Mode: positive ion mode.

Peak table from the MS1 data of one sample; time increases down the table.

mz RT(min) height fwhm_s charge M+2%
435.245 13.15 3.7e1 21 1 -
873.495 13.15 1.7e1 5 - -
341.264 13.16 4.5e1 4 - -
243.881 13.16 2.8e1 12 - -
101.068 13.16 1.9e1 5 - -
375.253 13.16 1.4e1 5 - -
140.990 13.17 2.9e1 4 - -
341.259 13.18 3.2e1 4 - -
140.951 13.19 1.6e1 10 - -
165.979 13.20 2.0e1 5 - -
140.995 13.21 3.4e1 7 - -
526.413 13.21 2.1e1 7 - -
245.872 13.21 1.6e1 4 - -
117.954 13.21 1.6e1 9 - -
243.886 13.22 2.4e1 5 - -
493.156 13.22 1.7e1 11 - -
385.288 13.23 2.3e1 4 - -
491.150 13.23 4.3e1 5 - -
417.232 13.25 6.1e1 19 - -
112.516 13.25 2.6e1 11 - -
458.212 13.26 1.5e1 8 - -
241.879 13.27 2.2e1 5 - -
157.080 13.27 2.1e1 15 - -
492.173 13.27 1.5e1 3 - -
178.990 13.27 1.4e1 4 - -
375.240 13.27 1.4e1 4 - -
341.257 13.28 2.6e1 7 - -
165.982 13.28 2.3e1 8 - -
313.250 13.28 1.9e1 3 - -
142.984 13.28 1.7e1 7 - -
917.513 13.29 1.7e1 4 - -
532.388 13.29 1.4e1 4 - -
458.231 13.30 2.7e1 5 - -
483.267 13.31 4.9e1 6 - -
113.012 13.33 2.6e1 15 - -
466.251 13.33 2.9e1 3 - -
541.172 13.34 3.7e1 3 - -
539.179 13.35 7.6e1 6 - -
487.352 13.36 5.3e1 9 - -
537.184 13.36 3.7e1 5 - -
141.978 13.36 3.4e1 9 - -
113.960 13.36 2.7e1 10 - -
241.880 13.36 2.3e1 3 - -
125.960 13.36 1.4e1 4 - -
184.983 13.37 4.9e1 11 - -
917.508 13.38 2.3e1 6 - -
243.874 13.38 1.9e1 4 - -
128.945 13.38 1.4e1 3 - -
506.243 13.39 5.6e1 9 - -
115.961 13.39 2.9e1 11 - -
538.175 13.39 1.7e1 4 - -
987.504 13.39 1.4e1 7 - -
138.972 13.39 1.6e1 7 - -
483.264 13.40 6.5e1 19 - -
270.089 13.40 3.5e1 10 - -
578.185 13.40 2.4e1 4 - -
313.242 13.41 2.1e1 6 - -
539.177 13.42 7.8e1 8 - -
100.007 13.42 1.8e1 12 - -
124.954 13.42 1.4e1 5 - -
143.958 13.43 5.0e1 6 - -
541.177 13.43 4.2e1 21 - -
290.608 13.43 2.4e1 5 - -
223.985 13.44 2.4e1 7 - -
491.265 13.44 1.7e1 4 - -
578.177 13.45 2.3e1 6 - -
142.989 13.45 2.2e1 16 - -
186.979 13.46 2.5e1 5 - -
165.979 13.46 2.0e1 4 - -
487.352 13.47 4.9e1 6 - -
531.267 13.48 2.2e1 7 - -
271.092 13.48 2.1e1 4 - -
491.143 13.48 1.6e1 5 - -
300.969 13.49 1.3e1 4 - -
336.321 13.50 2.0e1 3 - -
165.982 13.51 2.8e1 14 - -
138.971 13.51 2.5e1 7 - -
473.258 13.51 1.3e1 6 - -
243.881 13.52 3.4e1 12 - -
263.238 13.52 1.6e1 7 - -
537.169 13.54 2.9e1 6 - -
484.264 13.54 1.9e1 8 - -
271.079 13.54 1.5e1 4 - -
270.094 13.55 3.8e1 16 - -
536.176 13.55 1.9e1 9 - -
443.322 13.55 3.8e1 8 - -
302.973 13.56 4.6e1 13 - -
457.228 13.56 3.4e1 3 - -
312.253 13.57 8.3e1 4 - -
337.269 13.57 6.1e1 6 - -
448.245 13.57 3.5e1 3 - -
186.972 13.57 3.1e1 5 - -
290.603 13.57 2.3e1 2 - -
184.980 13.58 5.3e1 15 - -
487.341 13.58 3.5e1 8 - -
140.992 13.59 4.6e1 18 - -
578.188 13.59 2.4e1 7 - -
117.957 13.59 1.3e1 3 - -
457.231 13.60 4.0e1 4 - -
100.010 13.60 1.5e1 4 - -
537.185 13.61 2.5e1 7 - -
245.877 13.61 2.0e1 8 - -
101.504 13.61 1.4e1 7 - -
115.962 13.61 3.3e1 14 - -
112.517 13.61 2.9e1 6 - -
113.963 13.61 2.3e1 20 - -
142.986 13.62 1.9e1 8 - -
473.257 13.62 1.5e1 6 - -
137.962 13.62 1.4e1 7 - -
579.171 13.62 1.3e1 5 - -
140.955 13.63 1.6e1 7 - -
140.994 13.64 3.5e1 4 - -
448.242 13.64 2.9e1 4 - -
540.171 13.64 2.4e1 3 - -
263.232 13.64 1.6e1 6 - -
399.309 13.65 2.6e1 5 - -
435.241 13.65 1.5e1 10 - -
965.514 13.66 2.0e1 6 - -
182.961 13.66 4.6e1 25 - -
241.876 13.66 2.3e1 3 - -
138.972 13.67 1.5e1 5 - -
157.077 13.68 2.5e1 3 - -
578.179 13.70 3.1e1 5 - -
336.322 13.71 6.0e1 5 - -
457.227 13.71 3.1e1 6 - -
527.230 13.71 2.2e1 9 - -
336.317 13.72 5.7e1 6 - -
290.604 13.72 2.2e1 5 - -
540.195 13.72 2.1e1 4 - -
140.990 13.73 3.6e1 6 - -
110.017 13.73 2.4e1 5 - -
376.308 13.74 4.1e1 3 - -
245.877 13.74 1.7e1 4 - -
157.082 13.75 1.9e1 5 - -
223.987 13.76 2.7e1 13 - -
491.161 13.76 1.9e1 6 - -
271.086 13.76 1.4e1 6 - -
142.990 13.77 1.9e1 6 - -
140.947 13.77 1.3e1 8 - -
140.993 13.77 4.3e1 8 - -
399.302 13.77 3.2e1 8 - -
263.233 13.78 2.5e1 3 - -
290.608 13.78 1.6e1 4 - -
140.990 13.80 3.9e1 4 - -
284.905 13.80 2.0e1 8 - -
438.392 13.80 1.3e1 4 - -
101.504 13.81 1.3e1 4 - -
243.881 13.82 5.0e1 7 - -
457.227 13.82 2.6e1 4 - -
115.964 13.83 3.1e1 20 - -
100.009 13.83 1.8e1 14 - -
482.420 13.83 1.4e1 3 - -
496.446 13.84 1.3e1 4 - -
158.959 13.86 1.9e1 5 - -
142.985 13.86 1.9e1 8 - -
795.522 13.88 1.4e1 3 - -
524.345 13.88 1.4e1 4 - -
663.448 13.88 1.3e1 8 - -
399.300 13.90 2.1e1 7 - -
263.235 13.90 1.8e1 5 - -
186.968 13.91 2.9e1 4 - -
417.228 13.91 2.7e1 3 - -
113.961 13.91 2.2e1 9 - -
245.878 13.91 1.9e1 6 - -
473.336 13.91 1.9e1 4 - -
355.277 13.92 1.5e1 6 - -
115.961 13.93 2.5e1 6 - -
100.009 13.93 2.4e1 24 - -
157.081 13.93 2.3e1 9 - -
263.230 13.93 2.1e1 4 - -
144.983 13.93 1.6e1 6 - -
243.882 13.94 3.8e1 5 - -
241.883 13.94 2.7e1 15 - -
165.985 13.94 1.8e1 4 - -
113.009 13.95 3.2e1 6 - -
101.506 13.95 1.7e1 9 - -
110.016 13.96 2.1e1 11 - -
466.432 13.96 1.3e1 5 - -
184.982 13.97 7.3e1 22 - -
452.395 13.97 1.4e1 4 - -
140.995 13.99 4.4e1 8 - -
443.333 14.02 2.4e1 4 - -
707.468 14.02 1.6e1 4 - -
165.983 14.02 1.6e1 3 - -
141.957 14.03 2.7e1 5 - -
145.950 14.04 2.8e1 9 - -
144.979 14.04 1.4e1 4 - -
564.546 14.04 1.4e1 5 - -
182.960 14.05 4.7e1 2 - -
142.991 14.05 1.7e1 8 - -
575.397 14.05 1.6e1 9 - -
417.235 14.05 2.6e1 7 - -
575.412 14.05 1.9e1 5 - -
241.875 14.06 1.6e1 4 - -
140.997 14.07 3.5e1 3 - -
466.418 14.07 1.7e1 5 - -
145.954 14.08 2.9e1 6 - -
399.304 14.08 1.8e1 4 - -
707.481 14.08 1.6e1 6 - -
536.495 14.08 1.3e1 4 - -
